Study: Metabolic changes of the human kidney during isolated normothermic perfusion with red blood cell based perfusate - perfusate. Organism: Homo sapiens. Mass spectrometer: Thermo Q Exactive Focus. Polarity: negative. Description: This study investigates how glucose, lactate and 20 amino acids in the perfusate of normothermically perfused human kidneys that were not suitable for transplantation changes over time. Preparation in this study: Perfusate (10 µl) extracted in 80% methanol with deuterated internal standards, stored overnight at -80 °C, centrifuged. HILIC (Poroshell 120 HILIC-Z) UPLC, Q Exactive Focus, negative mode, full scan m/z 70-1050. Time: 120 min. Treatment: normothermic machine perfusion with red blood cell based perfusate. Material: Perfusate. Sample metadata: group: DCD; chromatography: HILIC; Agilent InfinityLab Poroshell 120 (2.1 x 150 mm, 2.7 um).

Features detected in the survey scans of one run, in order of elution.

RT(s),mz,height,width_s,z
754,393.918,9.5e4,14,-
754,157.005,8.4e4,4,-
754,124.040,8.2e4,38,-
754,462.880,7.3e4,7,-
754,186.077,7.3e4,3,-
754,575.996,6.7e4,5,-
754,396.911,6.1e4,6,-
754,474.941,6.0e4,5,-
754,468.859,5.7e4,8,-
754,329.029,4.8e4,3,-
755,362.924,2.4e5,22,-
755,684.855,1.4e5,10,-
755,95.980,1.4e5,9,-
755,373.010,1.3e5,13,-
755,145.970,1.1e5,14,-
755,570.893,1.1e5,12,-
755,132.868,1.0e5,29,-
755,670.010,9.6e4,4,-
755,525.953,8.3e4,11,-
755,718.794,7.7e4,16,-
755,183.005,7.2e4,2,-
755,466.934,5.7e4,4,-
755,376.875,4.7e4,3,-
755,113.024,4.3e4,2,-
755,114.934,1.6e5,8,-
755,96.976,1.2e5,9,-
755,471.008,1.1e5,7,-
755,396.971,8.3e4,12,-
755,96.977,7.6e4,9,-
755,456.965,7.1e4,2,-
755,505.931,6.8e4,5,-
755,591.024,5.9e4,5,-
755,272.883,5.7e4,6,-
755,116.035,5.1e4,14,-
755,173.957,1.2e5,7,-
755,140.009,6.3e4,7,-
755,97.026,6.2e4,7,-
755,131.071,4.7e4,4,-
756,127.996,9.7e4,21,-
756,407.948,7.6e4,2,-
756,280.968,6.0e4,10,-
756,76.979,5.9e4,6,-
756,232.915,5.3e4,2,-
756,311.085,5.2e4,17,-
756,74.033,4.4e4,5,-
756,478.974,4.3e4,3,-
756,434.949,2.5e5,13,-
756,510.106,2.4e5,20,-
756,143.991,2.1e5,15,-
756,488.891,1.8e5,13,-
756,164.978,1.6e5,30,-
756,465.933,1.5e5,13,-
756,656.994,1.4e5,10,-
756,171.027,1.1e5,24,-
756,342.895,1.1e5,6,-
756,542.832,8.8e4,12,-
756,494.969,8.0e4,11,-
756,448.949,7.9e4,7,-
756,134.973,7.8e4,8,-
756,76.970,7.5e4,17,-
756,485.026,6.9e4,17,-
756,614.985,6.9e4,10,-
756,237.035,6.7e4,14,-
756,389.005,6.1e4,12,-
756,281.249,6.0e4,6,-
756,386.942,5.8e4,5,-
756,322.905,4.4e4,3,-
756,80.012,1.9e5,35,-
756,553.011,1.5e5,8,-
756,330.999,1.3e5,9,-
756,163.087,1.2e5,89,-
756,314.968,1.2e5,10,-
756,650.916,8.9e4,8,-
756,366.946,6.8e4,4,-
756,510.024,4.7e4,3,-
756,195.906,2.0e5,18,-
756,159.939,1.3e5,16,-
756,87.045,5.7e4,10,-
757,428.932,1.1e5,5,-
757,533.090,8.7e4,14,-
757,376.907,5.2e4,11,-
757,254.371,5.1e4,11,-
757,254.897,4.8e4,5,-
757,629.936,4.7e4,4,-
757,458.880,4.4e4,2,-
757,470.032,1.8e5,13,-
757,301.927,1.4e5,22,-
757,123.025,1.1e5,5,-
757,446.880,9.5e4,12,-
757,222.931,7.3e4,9,-
757,278.817,5.2e4,13,-
757,568.914,1.8e5,12,-
757,151.051,1.1e5,18,-
757,362.898,7.4e4,21,-
757,337.236,6.5e4,2,-
757,658.973,5.9e4,3,-
757,466.909,5.9e4,8,-
757,455.013,5.1e4,2,-
757,364.960,4.7e4,4,-
757,526.904,3.4e4,3,-
758,369.084,1.6e5,34,-
758,516.951,1.3e5,12,-
758,330.963,1.2e5,15,-
758,101.010,1.1e5,5,-
758,522.830,1.1e5,15,-
758,84.009,1.0e5,11,-
758,223.108,8.1e4,2,-
758,598.953,8.0e4,11,-
758,510.873,6.5e4,4,-
758,118.927,9.5e4,15,-
758,162.978,7.4e4,5,-
758,224.096,5.2e4,2,-
758,452.080,5.0e4,12,-
758,113.024,4.1e4,4,-
758,181.071,8.0e4,17,-
758,137.996,7.6e4,2,-
758,630.913,6.4e4,3,-
758,460.903,5.3e4,6,-
758,293.176,5.1e4,4,-
759,324.884,2.5e5,26,-
759,116.972,1.3e5,19,-
759,137.036,7.6e4,19,-
759,420.882,5.2e4,2,-
759,141.052,1.9e5,6,-
759,205.974,1.0e5,15,-
759,392.937,7.4e4,8,-
759,192.911,7.3e4,15,-
759,384.930,7.2e4,10,-
759,219.175,6.5e4,14,-
759,228.004,5.0e4,3,-
759,222.934,5.0e4,2,-
759,405.911,4.0e4,2,-
759,591.023,4.0e4,4,-
759,248.986,2.3e5,25,-
759,248.997,1.7e5,13,-
759,346.928,1.7e5,16,-
759,451.087,1.4e5,15,-
759,436.927,7.8e4,17,-
759,241.217,6.5e4,17,-
760,430.098,1.3e5,9,-
760,199.170,7.8e4,16,-
760,223.110,6.9e4,8,-
760,534.835,6.7e4,5,-
760,169.011,6.6e4,11,-
760,428.932,6.1e4,5,-
760,389.005,5.8e4,4,-
760,119.001,5.4e4,10,-
760,296.913,4.8e4,7,-
760,272.883,4.7e4,4,-
760,85.029,4.5e4,5,-
760,140.981,1.7e5,13,-
760,171.139,1.3e5,8,-
760,194.410,1.0e5,9,-
760,248.057,8.8e4,25,-
760,423.928,6.9e4,7,-
760,188.059,5.2e4,6,-
760,317.976,4.6e4,3,-
760,117.056,4.5e4,2,-
760,82.003,1.9e5,7,-
760,140.975,1.7e5,1,-
760,141.055,6.6e4,5,-
760,201.412,6.2e4,4,-
760,272.958,4.4e4,7,-
760,131.071,4.3e4,5,-
760,340.989,3.9e4,2,-
761,310.934,1.7e5,12,-
761,390.063,9.9e4,3,-
761,244.962,8.0e4,5,-
761,298.905,6.4e4,7,-
761,201.025,6.1e4,9,-
761,74.033,4.3e4,3,-
761,183.013,2.0e5,19,-
761,287.396,9.4e4,3,-
761,544.812,5.8e4,8,-
761,430.849,5.7e4,15,-
761,485.026,5.4e4,4,-
761,254.897,5.3e4,11,-
761,407.948,5.3e4,3,-
761,222.933,4.6e4,6,-
761,594.854,4.0e4,4,-
761,510.873,3.9e4,4,-
761,512.853,1.4e5,17,-
761,248.960,1.0e5,20,-
761,294.904,5.8e4,9,-
762,188.939,2.6e5,22,-
762,302.947,6.4e4,8,-
762,174.906,4.8e4,4,-
762,166.023,4.7e4,3,-
762,182.988,1.7e5,32,-
762,364.877,9.8e4,24,-
762,386.885,8.5e4,20,-
762,232.915,6.7e4,8,-
762,98.967,5.4e4,17,-
762,288.082,4.8e4,12,-
762,232.965,1.7e5,18,-
762,472.066,8.8e4,17,-
762,354.924,7.9e4,16,-
762,223.108,5.0e4,8,-
763,108.007,3.6e4,3,-
763,82.003,1.3e5,3,-
763,293.175,4.0e4,4,-
763,354.892,5.4e4,21,-
763,280.968,4.6e4,2,-
764,115.007,2.6e5,14,-
764,228.931,2.2e5,20,-
764,164.011,7.9e4,15,-
764,305.875,7.0e4,16,-
764,408.867,5.4e4,10,-
764,315.254,4.3e4,11,-
764,221.104,4.2e4,3,-
764,172.901,3.9e4,2,-
764,82.003,1.6e5,2,-
764,534.067,4.4e4,4,-
764,76.979,7.5e4,4,-
764,177.983,6.5e4,14,-
764,193.911,5.8e4,8,-
764,452.064,5.3e4,15,-
764,98.980,4.0e4,15,-
764,125.899,3.9e4,5,-
764,142.065,3.8e4,3,-
764,444.927,3.4e4,3,-
764,162.978,6.9e4,4,-
764,138.999,4.1e4,3,-
765,526.884,4.8e4,3,-
765,718.794,4.4e4,2,-
765,314.908,2.2e5,32,-
765,84.991,1.3e5,29,-
765,336.890,7.0e4,17,-
765,281.248,5.7e4,5,-
765,201.412,4.7e4,4,-
765,494.969,3.6e4,2,-
766,364.903,4.0e4,10,-
766,141.975,3.5e4,2,-
766,198.965,1.6e5,20,-
766,444.952,4.1e4,3,-
766,116.962,3.3e4,7,-
766,141.064,1.7e5,3,-
766,169.011,4.9e4,3,-
766,534.835,4.7e4,4,-
766,138.999,3.4e4,8,-
767,254.371,4.7e4,9,-
767,486.020,3.6e4,2,-
767,175.019,2.5e5,12,-
767,137.996,7.2e4,16,-
767,76.979,4.0e4,3,-
767,265.147,3.5e4,6,-
767,224.096,6.3e4,413,-
767,272.922,5.6e4,11,-
767,718.795,4.5e4,2,-
768,178.980,4.7e4,13,-
768,280.968,4.6e4,3,-
768,201.412,6.2e4,2,-
768,140.982,7.4e4,4,-
768,337.235,3.7e4,5,-
768,231.023,3.2e4,5,-
769,460.829,6.9e4,4,-
769,74.033,5.1e4,4,-
769,317.976,4.4e4,8,-
769,204.913,4.1e4,10,-
769,312.879,4.0e4,5,-
769,253.217,3.2e4,2,-
769,329.030,7.9e4,2,-
769,392.042,6.2e4,12,-
769,169.011,5.5e4,7,-
769,140.009,3.3e4,7,-
770,76.979,5.9e4,5,-
770,174.907,4.9e4,6,-
770,681.968,4.7e4,14,-
770,172.088,3.5e4,3,-
770,141.063,2.6e5,2,-
770,119.000,5.6e4,20,-
770,703.949,3.3e4,10,-
770,344.319,3.2e4,2,-
770,296.913,3.0e4,6,-
771,82.003,7.2e4,5,-
771,159.077,1.0e5,32,-
771,485.026,5.9e4,13,-
771,135.030,4.6e4,9,-
771,250.939,4.5e4,9,-
771,293.176,4.2e4,7,-
771,131.035,3.5e4,9,-
771,310.055,3.1e4,2,-
771,311.168,3.0e4,3,-
771,280.921,2.5e5,34,-
771,158.970,5.1e4,33,-
771,281.248,4.3e4,42,-
771,151.040,3.8e4,5,-
772,175.017,2.8e5,2,-
772,145.051,3.8e4,4,-
772,111.947,4.6e4,13,-
772,125.900,4.4e4,5,-
772,187.072,4.0e4,6,-
772,130.060,3.5e4,3,-
772,166.957,4.1e4,7,-
773,570.848,1.8e5,27,-
773,186.077,9.6e4,14,-
773,486.021,3.4e4,8,-
773,189.077,8.0e4,10,-
773,147.049,6.1e4,4,-
773,134.865,5.3e4,11,-
773,125.900,4.3e4,4,-
773,265.017,3.5e4,3,-
773,161.108,3.5e4,22,-
773,154.015,3.0e4,5,-
773,134.973,1.5e5,31,-
773,308.060,1.4e5,30,-
773,229.119,1.0e5,10,-
773,196.866,5.7e4,5,-
773,256.905,4.0e4,14,3
774,119.000,5.2e4,22,-
774,133.014,1.8e5,20,-
774,205.071,6.0e4,8,-
774,167.987,3.2e4,2,-
775,161.045,2.5e5,16,-
775,370.060,1.9e5,25,-
775,115.003,5.6e4,12,-
775,221.104,5.2e4,19,-
775,157.050,1.4e5,30,-
775,140.970,6.8e4,4,-
775,76.979,4.9e4,5,-
775,132.030,4.6e4,8,-
775,239.016,1.6e5,5,-
775,128.035,1.4e5,582,-
775,235.953,6.9e4,5,-
775,83.033,3.4e4,12,-
775,746.809,3.2e4,2,-
775,311.168,3.1e4,10,-
776,247.990,1.8e5,5,-
776,163.024,1.2e5,10,-
776,162.041,9.4e4,8,-
776,191.055,8.0e4,10,-
776,193.911,6.0e4,47,-
776,174.041,4.5e4,5,-
776,123.021,1.0e5,10,-
776,214.910,4.1e4,36,-
776,308.900,3.7e4,17,-
776,140.986,5.3e4,3,-
776,159.030,4.0e4,6,-
776,253.217,3.5e4,17,-
777,217.003,7.1e4,37,-
777,138.935,3.6e4,15,-
777,162.978,3.3e4,3,-
777,284.919,3.0e4,6,-
777,166.022,1.8e5,19,-
777,177.040,1.6e5,13,-
777,158.046,7.6e4,19,-
777,605.955,4.1e4,18,-
777,192.911,4.0e4,15,-
777,221.066,3.8e4,25,-
777,158.956,3.2e4,46,-
777,103.040,1.7e5,48,-
777,175.035,3.6e4,3,-
777,166.957,3.1e4,7,-
778,175.005,6.6e4,23,-
778,111.020,4.4e4,10,-
778,293.088,4.3e4,9,-
778,254.961,4.0e4,16,-
778,190.035,9.2e4,10,-
778,343.994,5.7e4,7,-
778,659.986,5.0e4,12,-
778,315.041,2.0e5,10,1
778,205.035,1.4e5,15,-
778,388.876,8.3e4,32,-
778,353.010,5.1e4,11,-
778,172.088,4.1e4,7,-
778,128.951,3.4e4,20,-
779,115.007,2.6e5,2,-
779,103.003,8.1e4,57,-
779,172.901,7.8e4,73,-
779,125.900,4.3e4,9,-
779,146.025,3.1e4,6,-
779,129.019,2.6e5,378,1
779,149.009,7.9e4,9,-
779,145.051,3.1e4,7,-
779,123.021,1.0e5,5,-
779,174.907,6.1e4,8,-
779,270.062,5.8e4,8,-
779,140.981,3.9e4,7,-
780,217.854,5.9e4,26,-
780,76.979,4.6e4,4,-
780,156.893,4.4e4,40,-
780,183.004,3.1e4,2,-
780,548.866,2.3e5,50,-
780,348.104,1.2e5,35,-
781,216.853,1.9e5,43,-
781,141.062,1.7e5,4,-
781,119.069,5.5e4,17,-
782,80.975,2.5e5,79,-
782,111.009,8.5e4,40,-
782,193.023,6.6e4,20,-
782,150.002,3.1e4,21,-
783,82.003,3.1e4,4,-
783,169.086,3.1e4,32,-
783,140.973,1.4e5,2,-
783,94.990,7.7e4,261,-
783,76.979,3.5e4,4,-
784,209.030,5.0e4,13,-
784,196.864,3.6e4,11,-
784,172.088,3.1e4,2,-
785,174.899,8.8e4,18,-
